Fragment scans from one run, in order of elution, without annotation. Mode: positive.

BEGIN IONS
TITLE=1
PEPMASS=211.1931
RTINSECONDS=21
80.9712 2
88.0730 4
88.1093 100
98.9803 19
112.8919 7
127.0537 7
151.0736 3
155.0401 3
169.0961 9
END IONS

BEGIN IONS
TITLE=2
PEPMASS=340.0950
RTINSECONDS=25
73.0668 1
89.0594 1
99.0450 16
117.0555 1
117.0915 7
136.9423 1
171.0749 1
189.1176 3
227.1088 1
233.1390 9
242.0045 2
242.0743 1
257.9917 1
258.0797 2
269.1338 2
270.9495 1
286.9825 2
305.1473 2
305.1974 1
323.1463 2
323.2072 19
340.0945 100
END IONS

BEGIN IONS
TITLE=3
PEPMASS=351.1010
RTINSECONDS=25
104.9945 5
106.0625 1
112.8960 4
136.9387 1
152.0759 1
154.9298 1
173.0410 1
186.9957 11
206.0832 1
251.1099 2
252.9309 1
253.0776 5
268.1513 2
268.8307 2
268.9984 19
269.0312 1
269.0869 2
269.1372 24
291.0724 1
307.0296 1
308.1724 1
351.1006 100
END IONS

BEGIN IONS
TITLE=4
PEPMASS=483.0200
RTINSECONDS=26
136.9392 16
138.9397 12
160.9000 12
218.9454 11
220.9424 10
236.9164 5
285.1096 7
287.1061 5
300.9468 6
302.9094 5
302.9433 10
303.0409 15
303.1237 7
318.9153 11
318.9279 7
319.0143 100
319.0938 9
324.9078 9
382.9534 5
422.8826 9
423.0485 10
483.0189 42
END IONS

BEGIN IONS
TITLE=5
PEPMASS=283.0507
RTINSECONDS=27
102.9713 1
108.0886 1
114.9601 1
119.0475 2
120.0884 1
136.0848 1
152.0832 1
154.0932 1
156.1422 1
162.9841 1
163.0247 1
171.0251 1
211.0994 2
213.1015 1
213.1342 2
223.0935 1
238.1170 2
241.0953 2
265.1631 1
265.1831 2
266.1529 1
283.0506 100
END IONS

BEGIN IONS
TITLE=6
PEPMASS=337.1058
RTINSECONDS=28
59.0624 4
98.0961 2
123.0805 1
136.9384 3
156.1409 6
236.9123 1
238.1210 25
239.0951 2
255.0868 2
255.1040 2
255.1476 2
266.9997 1
268.0004 4
277.0885 1
279.0926 5
284.0245 1
284.0411 4
302.0449 3
320.1433 2
320.1837 3
320.2115 2
337.1055 100
END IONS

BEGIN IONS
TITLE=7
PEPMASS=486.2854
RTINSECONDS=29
55.0579 2
83.0877 7
100.1137 64
105.0713 5
121.0653 2
267.1226 2
387.1806 19
484.7365 2
486.2844 100
END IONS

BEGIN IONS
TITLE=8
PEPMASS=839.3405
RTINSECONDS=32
425.1361 36
453.1669 100
839.3398 13
END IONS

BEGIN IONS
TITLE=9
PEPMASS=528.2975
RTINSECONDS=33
114.0937 10
119.0852 26
133.0866 3
135.0811 11
177.1153 3
195.1217 4
239.1495 2
256.1607 3
281.1428 2
283.1659 5
286.1440 2
295.1190 3
327.2035 15
394.0926 2
415.2112 89
453.1427 2
454.1588 7
468.1366 10
493.3838 3
511.3632 6
511.3864 4
528.2944 100
END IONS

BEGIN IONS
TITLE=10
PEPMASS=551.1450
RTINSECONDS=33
453.1664 100
END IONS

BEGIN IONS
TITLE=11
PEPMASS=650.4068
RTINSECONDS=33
119.0866 4
203.1421 1
219.1741 58
281.1361 2
365.1418 1
415.2108 20
432.2373 5
437.1944 2
650.4056 100
END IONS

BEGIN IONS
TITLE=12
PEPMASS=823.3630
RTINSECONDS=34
409.1622 26
437.1937 100
823.3636 31
END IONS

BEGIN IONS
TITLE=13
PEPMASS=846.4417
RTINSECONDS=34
119.0862 15
135.0811 6
281.1393 15
295.1189 5
397.2021 5
415.2109 100
432.2370 51
846.4387 18
END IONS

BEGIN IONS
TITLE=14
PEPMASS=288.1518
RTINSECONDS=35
86.0984 2
115.0554 5
116.0576 4
117.0619 2
131.0495 3
135.0442 4
136.0480 4
137.0506 3
143.0486 3
144.0529 2
145.0551 2
161.0572 3
172.0472 2
173.0512 3
175.0684 2
201.0544 4
202.0576 15
203.0607 32
239.1654 2
253.2159 6
271.2305 2
288.1517 100
END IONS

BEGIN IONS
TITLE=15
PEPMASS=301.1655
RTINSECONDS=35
55.0196 11
55.0271 12
88.1107 6
113.0616 100
127.0854 7
132.9377 13
135.1214 5
141.0662 7
147.0178 9
171.0962 22
180.9817 82
188.9953 15
214.1551 15
241.0449 9
241.0993 25
242.1022 11
244.9850 7
245.0060 9
255.1129 31
266.1791 7
266.2211 14
269.0838 7
END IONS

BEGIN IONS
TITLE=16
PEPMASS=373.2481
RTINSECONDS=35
88.1136 58
135.0450 3
201.0542 29
286.1441 100
373.2486 38
END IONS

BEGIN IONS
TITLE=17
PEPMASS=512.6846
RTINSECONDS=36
89.0621 9
97.0780 8
98.1000 7
98.9761 5
119.0826 7
124.9933 19
133.0899 13
177.1196 8
185.0128 11
215.0360 8
221.1373 6
233.0467 12
245.0424 10
259.0631 11
277.0678 6
319.0769 11
327.1971 52
379.1027 18
415.1925 6
415.2096 12
437.2129 6
453.1573 100
END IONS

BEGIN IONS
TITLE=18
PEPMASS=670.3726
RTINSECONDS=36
152.0614 3
165.0674 5
167.0851 92
201.0535 4
256.1693 100
286.1434 98
385.2482 26
415.2103 10
432.2369 5
438.1907 2
571.2825 3
670.3688 40
END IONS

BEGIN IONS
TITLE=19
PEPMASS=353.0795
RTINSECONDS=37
57.0746 1
69.0328 1
84.0831 1
85.0398 2
119.0828 4
127.0903 1
147.0668 1
210.1245 2
293.1516 4
311.1803 2
353.0767 100
END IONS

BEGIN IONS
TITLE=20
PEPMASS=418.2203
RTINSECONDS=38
91.0541 1
105.0667 1
107.0879 1
108.0883 1
117.0702 1
118.0732 1
119.0854 43
120.0891 40
121.0927 13
122.0961 2
132.1405 2
133.0610 1
135.0797 4
136.0847 4
137.0873 1
283.1492 1
284.1440 1
297.1202 2
298.1302 1
383.1854 1
401.1982 3
418.2186 100
END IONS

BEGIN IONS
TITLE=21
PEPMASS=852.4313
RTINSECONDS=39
437.1926 100
438.1974 97
END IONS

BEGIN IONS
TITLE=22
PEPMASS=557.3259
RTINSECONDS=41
84.0811 4
101.1099 3
143.1167 100
143.1539 86
229.0548 8
323.1554 3
363.1277 11
415.2134 2
437.1783 2
437.1990 4
453.1461 4
458.2217 4
458.2851 2
497.1996 50
522.2563 2
540.4233 2
END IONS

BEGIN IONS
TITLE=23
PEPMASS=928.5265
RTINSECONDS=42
415.2104 6
453.1628 2
513.1775 18
514.1805 19
514.3163 100
868.3638 11
END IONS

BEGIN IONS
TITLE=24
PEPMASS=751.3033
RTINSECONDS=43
337.1041 23
437.1917 100
438.1959 3
439.1967 2
453.1675 4
751.3106 20
END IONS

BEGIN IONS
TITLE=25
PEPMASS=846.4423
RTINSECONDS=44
119.0859 11
135.0807 5
281.1386 12
295.1178 3
397.2009 4
415.2102 100
432.2366 36
846.4384 12
END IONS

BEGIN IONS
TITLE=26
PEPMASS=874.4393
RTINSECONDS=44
119.0862 6
281.1386 3
415.2115 42
432.2370 4
443.2062 21
459.1722 4
460.1796 3
460.2687 100
END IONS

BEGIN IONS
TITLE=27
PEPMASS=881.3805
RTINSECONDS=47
453.1669 15
467.1835 100
881.3855 24
END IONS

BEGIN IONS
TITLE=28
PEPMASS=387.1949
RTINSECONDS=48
83.0494 4
84.0539 2
105.0685 2
133.0652 2
173.1315 2
174.1351 2
175.0146 27
176.0199 2
201.1300 2
228.0518 2
231.0770 5
257.0561 4
258.0626 3
275.0665 7
313.1206 14
313.1402 2
314.1238 38
327.0789 4
331.1311 70
352.1971 2
370.1855 61
387.1939 100
END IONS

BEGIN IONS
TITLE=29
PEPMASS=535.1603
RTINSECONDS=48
194.9974 3
437.1954 12
453.1677 100
475.1477 22
517.2147 2
517.3916 3
535.1631 63
END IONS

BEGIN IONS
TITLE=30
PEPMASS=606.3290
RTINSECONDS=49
100.1133 5
331.1323 3
377.0935 2
387.1920 3
395.1039 5
433.1543 4
451.1641 43
550.2710 20
606.3323 100
END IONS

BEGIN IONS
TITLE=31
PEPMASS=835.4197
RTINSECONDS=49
287.1484 3
420.2021 4
421.2198 100
437.1936 19
835.4213 54
END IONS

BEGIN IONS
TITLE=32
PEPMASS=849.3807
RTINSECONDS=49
119.0854 7
120.0895 3
281.1389 3
282.1409 3
415.2120 19
416.2143 41
417.2169 40
418.2194 17
432.2391 5
433.2410 10
434.2451 10
435.1639 100
435.2466 6
437.1922 51
453.1673 6
849.3752 38
END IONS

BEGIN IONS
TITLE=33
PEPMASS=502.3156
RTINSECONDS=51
88.0771 14
88.1134 100
119.0862 30
135.0804 6
161.1336 3
261.1140 3
263.1293 4
281.1376 6
397.2025 3
415.2126 61
439.2522 3
457.2621 4
485.3818 2
END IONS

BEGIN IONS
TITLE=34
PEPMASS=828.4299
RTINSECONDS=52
119.0864 14
263.1277 16
397.1998 92
414.2276 100
415.2130 25
432.2386 10
437.1928 2
460.2736 10
828.4341 27
END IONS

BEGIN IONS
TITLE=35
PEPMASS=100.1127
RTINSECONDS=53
53.0420 4
55.0580 100
83.0880 77
100.1142 74
END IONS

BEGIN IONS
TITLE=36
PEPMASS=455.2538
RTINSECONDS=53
59.0631 20
119.0854 3
120.0906 1
239.1474 1
420.3316 1
438.2368 7
438.3475 1
455.2534 100
END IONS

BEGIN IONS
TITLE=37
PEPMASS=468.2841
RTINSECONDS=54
83.0863 8
89.0623 5
100.1135 92
104.1099 4
133.0653 4
133.0849 5
184.0734 83
239.1478 13
275.0664 4
283.1749 17
331.1286 19
339.0328 6
377.0879 10
387.1941 7
395.1007 40
427.1476 9
432.3484 4
433.1528 10
433.3435 7
450.2937 7
451.1667 100
451.3584 20
END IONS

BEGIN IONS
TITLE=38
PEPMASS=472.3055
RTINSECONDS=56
74.0981 6
88.0770 61
88.1135 100
100.1145 8
102.1288 2
119.0877 12
133.0645 14
153.0950 6
251.1289 20
303.1559 14
335.2944 2
352.1762 3
385.2021 5
391.3217 7
412.1190 5
427.2078 24
437.2492 7
437.3230 3
437.3362 3
455.3072 4
455.3241 3
455.3462 7
END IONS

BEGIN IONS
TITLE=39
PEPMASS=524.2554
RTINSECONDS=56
331.1302 13
339.0392 2
377.0927 6
387.1921 7
395.1015 28
433.1531 8
451.1643 100
507.2269 7
524.2563 19
END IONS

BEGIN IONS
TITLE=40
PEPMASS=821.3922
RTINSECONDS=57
407.1822 100
423.1548 2
437.1927 84
453.1673 10
479.2414 15
821.3843 58
END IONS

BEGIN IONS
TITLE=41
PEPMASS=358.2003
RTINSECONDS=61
59.0640 1
91.0556 8
100.1126 1
119.0853 1
149.0240 16
152.0666 2
153.0621 1
173.1318 3
205.0881 8
229.0453 3
239.0716 2
253.1482 1
256.9660 6
281.2054 1
309.2076 2
313.1445 29
323.2975 2
341.0927 31
341.1833 3
341.2328 1
341.2699 2
358.2011 100
END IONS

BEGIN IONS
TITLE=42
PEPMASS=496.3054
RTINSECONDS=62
55.0579 1
83.0874 2
100.1135 26
119.0859 5
129.0556 1
184.0755 1
230.2488 1
263.1280 37
397.2013 42
494.7301 1
496.3078 100
END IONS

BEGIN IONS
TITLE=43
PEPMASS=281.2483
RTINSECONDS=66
57.0725 6
58.0749 7
81.0702 5
84.0812 10
91.0583 8
97.1032 5
109.0987 7
121.0274 5
127.0855 11
135.0799 8
149.0232 62
150.0257 87
151.0273 100
161.0372 5
197.1500 5
206.0862 11
207.0906 15
225.1011 9
239.1588 13
263.2029 5
263.2349 15
281.2468 45
END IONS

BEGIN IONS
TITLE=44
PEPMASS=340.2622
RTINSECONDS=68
74.0984 100
88.1123 2
98.9831 3
102.1294 3
149.0212 3
211.1108 2
239.1398 2
241.1462 5
241.1582 3
253.1791 2
265.1564 2
267.1740 3
280.2180 2
284.1081 4
294.1929 4
298.1399 3
305.2509 7
323.1860 7
323.2573 4
340.2603 85
END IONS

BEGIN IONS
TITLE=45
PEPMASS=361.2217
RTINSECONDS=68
59.0639 8
98.9781 7
100.1127 10
111.0061 27
129.0179 62
139.0027 13
157.0092 8
163.0775 23
164.0787 45
185.0789 78
240.9875 78
241.0037 18
245.0776 11
258.9976 15
259.1541 55
278.1451 18
280.2027 6
301.0405 9
301.1427 100
319.1752 6
326.2796 6
344.1609 7
END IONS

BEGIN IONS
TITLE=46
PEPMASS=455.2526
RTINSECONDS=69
59.0631 49
100.1126 2
119.0839 2
419.3549 1
438.2104 3
438.3661 1
455.2541 100
END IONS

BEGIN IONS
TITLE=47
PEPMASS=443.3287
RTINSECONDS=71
59.0624 4
88.1136 2
100.1145 6
119.0834 4
120.0909 3
135.0442 7
135.0842 3
222.1884 3
263.1275 5
264.1298 13
338.9991 3
343.1351 3
344.2206 100
387.2037 3
397.2021 7
398.2018 46
425.3328 6
426.2128 4
END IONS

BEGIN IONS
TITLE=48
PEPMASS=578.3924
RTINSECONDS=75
184.0734 12
502.3285 5
520.3401 100
578.3925 16
END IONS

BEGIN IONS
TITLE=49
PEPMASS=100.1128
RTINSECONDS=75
53.0419 4
55.0578 100
83.0881 81
100.1147 65
END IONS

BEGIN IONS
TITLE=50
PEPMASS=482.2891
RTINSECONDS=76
83.0897 9
86.0974 3
89.0606 5
100.1133 67
104.1084 17
119.0858 3
125.0039 6
133.0645 10
184.0734 100
249.1113 27
279.2299 4
283.1638 10
283.1765 5
299.2569 11
383.3263 3
424.3485 5
429.3395 4
447.3362 18
464.3190 41
465.3485 6
465.3743 9
END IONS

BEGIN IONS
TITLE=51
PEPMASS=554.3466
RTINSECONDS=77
83.0871 1
100.1130 10
119.0845 3
133.0635 1
146.9787 1
184.0716 1
263.1266 1
371.2184 1
413.2715 14
437.3743 1
455.2056 1
455.2412 10
455.3818 1
483.2507 1
496.3388 3
501.3968 1
507.2484 1
507.2702 1
519.4031 3
537.4145 4
542.3139 3
554.3455 100
END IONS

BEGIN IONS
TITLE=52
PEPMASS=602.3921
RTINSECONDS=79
104.1081 2
184.0731 8
526.3323 4
544.3405 100
602.3911 16
END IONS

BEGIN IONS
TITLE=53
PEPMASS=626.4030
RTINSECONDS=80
95.0872 2
100.1132 4
113.0965 20
184.0780 4
262.0793 3
461.2142 10
462.1961 2
485.2491 3
503.1760 4
503.1905 4
505.2028 4
507.2383 3
514.3105 4
527.2902 4
542.3179 4
564.2388 4
564.3054 8
566.2767 2
566.3273 3
568.3419 38
609.4674 2
626.4041 100
END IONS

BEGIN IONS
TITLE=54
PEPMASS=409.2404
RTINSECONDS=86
84.0838 2
135.0271 3
149.0225 3
163.0225 2
191.0870 11
219.0818 3
237.0954 2
255.0998 3
265.1587 2
267.1647 7
279.1061 2
293.1393 2
293.1589 3
308.1740 2
311.1704 7
327.2105 2
349.1680 36
349.2186 11
353.1781 2
367.2333 5
392.2773 3
409.2397 100
END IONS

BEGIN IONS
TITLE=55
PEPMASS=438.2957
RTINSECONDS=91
83.0841 3
83.0904 1
88.1134 2
89.0597 1
97.0960 1
100.1125 43
133.0853 4
163.0794 1
189.1255 4
239.1478 10
253.1324 1
257.9726 1
317.1794 1
318.1887 3
339.1944 2
375.3395 1
385.3047 3
403.3224 3
421.2997 1
421.3526 11
438.3001 100
END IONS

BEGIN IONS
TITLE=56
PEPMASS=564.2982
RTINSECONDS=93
88.1113 4
119.0859 28
133.0648 7
235.1467 4
279.1213 9
294.2529 2
312.2580 2
331.1460 10
413.1938 11
427.1749 4
477.2170 5
482.7274 3
515.3127 6
529.2596 2
534.2847 9
547.2661 100
564.3016 70
END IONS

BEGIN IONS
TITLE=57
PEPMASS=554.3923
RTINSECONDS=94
104.1082 3
184.0741 13
478.3309 8
496.3408 100
554.3939 13
END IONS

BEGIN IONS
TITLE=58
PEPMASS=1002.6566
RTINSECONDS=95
104.1086 1
459.2481 1
478.3265 1
496.3397 6
510.3570 1
518.3210 4
754.9988 1
910.5441 1
991.6638 22
992.6732 1
1002.6548 100
END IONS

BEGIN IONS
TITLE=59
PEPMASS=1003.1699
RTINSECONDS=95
104.1082 1
478.3257 1
496.3421 4
497.3366 1
510.3532 1
518.3222 2
519.3257 1
755.4890 1
991.6711 10
992.6723 10
993.6729 1
1003.1572 100
END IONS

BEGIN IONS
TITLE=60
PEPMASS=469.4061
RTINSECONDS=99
89.0611 21
90.0647 4
133.0856 28
134.0898 10
177.1121 16
178.1153 7
195.1223 5
239.1519 3
240.1510 3
283.1758 91
284.1790 100
415.3529 2
433.3705 2
451.3578 3
452.3626 84
467.9005 2
END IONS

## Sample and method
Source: Homo sapiens
Sample: material: plasma; method: reversed-phase LC-MS, positive mode, QTOF; clinical group: scleroderma with PAH; treatment: rest
Dataset: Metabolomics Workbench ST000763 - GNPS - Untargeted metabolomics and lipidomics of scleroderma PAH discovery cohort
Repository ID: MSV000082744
